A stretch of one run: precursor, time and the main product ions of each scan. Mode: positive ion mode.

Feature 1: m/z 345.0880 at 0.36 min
mass/charge,rel_int
75.9916,0.08
89.0578,0.08
93.0166,0.17
95.0144,0.08
112.8923,0.10
133.0824,0.09
134.0851,0.07
181.9938,0.20
183.9905,0.71
185.9875,0.23
236.9934,0.11
238.9880,0.11
291.9906,0.15
299.0717,0.08
301.0881,0.10
327.1915,0.12
328.0718,0.31
328.1942,1.00

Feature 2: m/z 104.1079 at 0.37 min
mass/charge,rel_int
58.0664,0.27
59.0749,0.03
60.0827,0.42
104.1054,1.00

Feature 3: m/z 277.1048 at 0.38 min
mass/charge,rel_int
112.8962,0.48
136.9405,0.03
277.1049,1.00

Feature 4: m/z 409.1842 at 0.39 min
mass/charge,rel_int
112.8954,0.21
114.8931,0.39
136.9402,0.13
138.9378,0.04
210.8723,0.07
212.8692,0.21
234.9161,0.07
236.9147,0.03
308.8472,0.11
310.8471,0.78
327.0407,0.04
409.1824,1.00

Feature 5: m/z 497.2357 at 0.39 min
mass/charge,rel_int
136.9402,0.66
218.9433,0.48
234.9172,0.35
300.9465,0.23
316.9208,0.70
332.8947,0.15
398.9237,0.26
414.8977,0.06
497.2364,1.00

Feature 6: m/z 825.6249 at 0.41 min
mass/charge,rel_int
136.9411,0.47
234.9170,1.00
236.9102,0.26
292.8724,0.52
294.8717,0.27
308.8536,0.41
310.8443,0.46
316.9210,0.30
332.8957,0.77
334.8916,0.30
464.7800,0.27
512.8712,0.32
529.8486,0.35
531.8417,0.33
554.7064,0.34
628.8265,0.26
629.8289,0.68
727.7751,0.26

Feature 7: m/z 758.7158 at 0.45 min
mass/charge,rel_int
234.9164,0.12
284.8035,0.17
292.8778,0.24
300.9493,0.12
308.8496,0.29
316.9203,0.20
332.8933,0.13
464.7839,0.43
480.7692,0.11
480.9331,0.18
488.8265,0.16
562.7612,0.51
578.7316,0.30
578.8965,0.20
586.8128,0.22
660.7395,0.26
660.8990,0.12
758.7166,1.00

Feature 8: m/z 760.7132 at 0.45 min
mass/charge,rel_int
136.9406,0.22
284.8035,0.22
286.8041,0.28
292.8812,0.46
294.8743,0.45
308.8506,0.51
310.8462,0.36
318.9168,0.22
332.8912,0.33
390.8608,0.19
466.7802,0.76
482.7520,0.47
490.8362,0.29
564.7630,1.00
580.7373,0.51
588.8074,0.22
662.6989,0.30
662.7343,0.74

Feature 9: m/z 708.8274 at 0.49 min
mass/charge,rel_int
136.9464,0.13
212.8381,0.13
218.9447,0.21
234.9190,0.46
316.9257,0.39
332.1582,0.12
332.8936,0.55
414.2228,0.14
414.9048,0.34
416.2153,0.53
417.1980,0.16
417.2231,0.57
430.8662,0.13
512.8667,0.28
512.9014,0.31
528.8520,0.21
610.8528,1.00
708.8281,0.80

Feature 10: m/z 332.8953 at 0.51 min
mass/charge,rel_int
136.9407,1.00
234.9178,0.81
332.8951,0.34

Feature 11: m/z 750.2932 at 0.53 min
mass/charge,rel_int
364.1190,1.00
425.1310,0.27
750.2887,0.28

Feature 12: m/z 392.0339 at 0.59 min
mass/charge,rel_int
88.1114,0.03
149.0229,0.31
150.0262,0.13
213.0833,0.03
262.1517,0.03
279.1515,0.03
302.1912,0.18
308.1919,0.11
310.2345,0.03
318.2915,0.05
357.2127,0.08
374.2124,0.05
374.2304,0.11
374.2515,0.20
375.1809,0.12
375.2463,0.64
376.2595,1.00
377.2657,0.05

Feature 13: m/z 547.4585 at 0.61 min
mass/charge,rel_int
172.1699,0.18
172.2056,0.04
376.2607,0.98
547.4514,1.00

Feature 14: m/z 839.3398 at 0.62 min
mass/charge,rel_int
425.1339,0.34
453.1675,1.00
463.3640,0.43
464.3678,0.50
839.3428,0.20

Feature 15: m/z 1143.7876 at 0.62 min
mass/charge,rel_int
376.2597,0.54
393.2866,1.00
751.5084,0.29
768.5383,0.93
1143.7837,0.28

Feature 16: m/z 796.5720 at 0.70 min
mass/charge,rel_int
376.2587,0.32
414.2238,0.03
421.3149,1.00
796.5603,0.16

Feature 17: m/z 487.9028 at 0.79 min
mass/charge,rel_int
58.0676,0.04
140.1429,0.08
209.1498,0.01
235.1713,0.02
263.7349,0.03
300.2783,0.53
300.7771,0.01
321.2776,0.05
347.2917,0.03
348.2895,0.04
373.3087,0.01
374.3015,0.02
376.2594,0.24
460.4151,0.37
471.2338,0.01
487.9040,1.00

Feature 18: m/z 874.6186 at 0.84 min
mass/charge,rel_int
460.4116,1.00
689.6425,0.36
874.6232,0.63

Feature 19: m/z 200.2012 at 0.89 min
mass/charge,rel_int
54.9877,0.06
60.0465,0.03
71.9535,0.02
98.9757,1.00
140.0021,0.21
158.9941,0.12
159.0321,0.10
200.2005,0.78

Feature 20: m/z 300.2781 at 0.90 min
mass/charge,rel_int
57.0726,0.01
58.0681,0.21
123.1160,0.01
134.0712,0.01
139.0704,0.01
140.1437,0.22
171.1240,0.01
209.1506,0.08
235.1670,0.08
259.1629,0.01
261.1819,0.02
263.7330,0.07
265.2147,0.01
275.1979,0.04
282.2809,0.01
283.1728,0.01
283.2327,0.01
300.2780,1.00

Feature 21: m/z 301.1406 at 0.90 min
mass/charge,rel_int
58.0679,0.22
59.0711,0.03
123.1184,0.01
140.1426,0.21
141.1471,0.06
180.9771,0.02
209.1507,0.06
210.1532,0.02
235.1659,0.07
236.1688,0.03
240.2333,0.05
262.1867,0.01
264.2344,0.07
275.1962,0.02
276.2013,0.02
284.2310,0.01
292.2649,0.01
301.1409,1.00

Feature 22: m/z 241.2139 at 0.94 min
mass/charge,rel_int
54.9932,0.02
71.9587,0.02
98.9756,1.00
127.0945,0.03
140.0023,0.41
158.9945,0.12
159.0317,0.05
180.9780,0.18
181.0350,0.04
185.0941,0.02
200.0176,0.02
200.0632,0.08
205.1907,0.02
213.1288,0.02
241.2165,0.09

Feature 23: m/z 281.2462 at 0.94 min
mass/charge,rel_int
57.0729,0.02
84.0833,0.03
121.0280,0.03
122.0325,0.05
123.0339,0.03
123.1146,0.03
127.0846,0.03
149.0235,0.53
150.0261,0.85
151.0282,1.00
160.9969,0.03
205.0862,0.04
206.0900,0.10
207.0933,0.20
225.1554,0.02
239.1256,0.03
263.1960,0.06
263.2408,0.05

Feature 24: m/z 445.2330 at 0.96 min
mass/charge,rel_int
59.0611,0.06
59.0658,0.01
59.0694,0.03
88.1166,0.04
103.1305,0.02
133.0909,0.02
202.9620,0.13
214.1387,0.01
220.9721,0.11
326.2831,0.16
333.0820,0.01
333.0953,0.04
386.2644,0.04
387.1359,0.14
428.2964,0.18
445.2334,1.00

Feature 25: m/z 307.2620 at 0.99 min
mass/charge,rel_int
109.1057,0.06
114.0598,0.06
121.0203,0.10
123.1151,0.13
131.0555,0.23
133.0961,0.09
137.1303,0.09
145.0970,0.12
149.0605,0.45
165.1298,0.10
187.1597,0.21
195.0656,0.19
247.0059,0.16
279.1593,0.10
289.0006,0.10
289.1842,0.31
289.2109,0.48
307.2617,1.00

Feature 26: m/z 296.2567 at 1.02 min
mass/charge,rel_int
121.0290,0.03
149.0231,1.00
205.0849,0.17
279.1579,0.22
296.2561,0.28

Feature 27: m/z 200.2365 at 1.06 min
mass/charge,rel_int
54.9883,0.06
57.0741,0.04
71.9541,0.04
98.9759,1.00
140.0024,0.21
158.9946,0.08
159.0308,0.11
200.2367,0.50

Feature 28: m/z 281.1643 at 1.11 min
mass/charge,rel_int
57.0725,0.03
121.0304,0.04
123.0359,0.02
149.0235,0.56
150.0260,0.90
151.0279,1.00
205.0854,0.05
206.0902,0.11
207.0921,0.17
245.2195,0.02
263.2407,0.05
281.1655,0.31

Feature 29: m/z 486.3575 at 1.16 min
mass/charge,rel_int
59.0618,0.01
88.1119,0.25
133.0836,0.01
273.2587,0.01
274.2816,0.02
305.2117,0.01
374.2951,0.01
399.2446,0.08
399.2708,0.02
427.2293,0.05
451.0991,0.02
469.2038,0.04
469.3016,0.02
469.3490,0.04
469.3719,0.03
469.4240,0.02
484.8123,0.01
486.3576,1.00

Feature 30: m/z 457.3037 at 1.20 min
mass/charge,rel_int
59.0623,0.20
88.1104,0.03
88.1157,0.01
198.9844,0.01
230.2525,0.05
299.1620,0.02
323.2289,0.01
338.9921,0.01
353.2220,0.01
396.8542,0.01
397.2146,0.02
399.2434,0.05
399.2646,0.01
413.2840,0.01
439.2038,0.01
439.2617,0.01
440.2625,0.04
457.3027,1.00

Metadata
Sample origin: Mus musculus
Study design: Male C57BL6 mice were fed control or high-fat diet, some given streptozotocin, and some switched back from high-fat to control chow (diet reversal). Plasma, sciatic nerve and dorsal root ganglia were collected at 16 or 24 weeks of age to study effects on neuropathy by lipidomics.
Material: dorsal root ganglia
Treatment: control diet
Strain: C57BL/6
Time: 24 weeks of age
Title: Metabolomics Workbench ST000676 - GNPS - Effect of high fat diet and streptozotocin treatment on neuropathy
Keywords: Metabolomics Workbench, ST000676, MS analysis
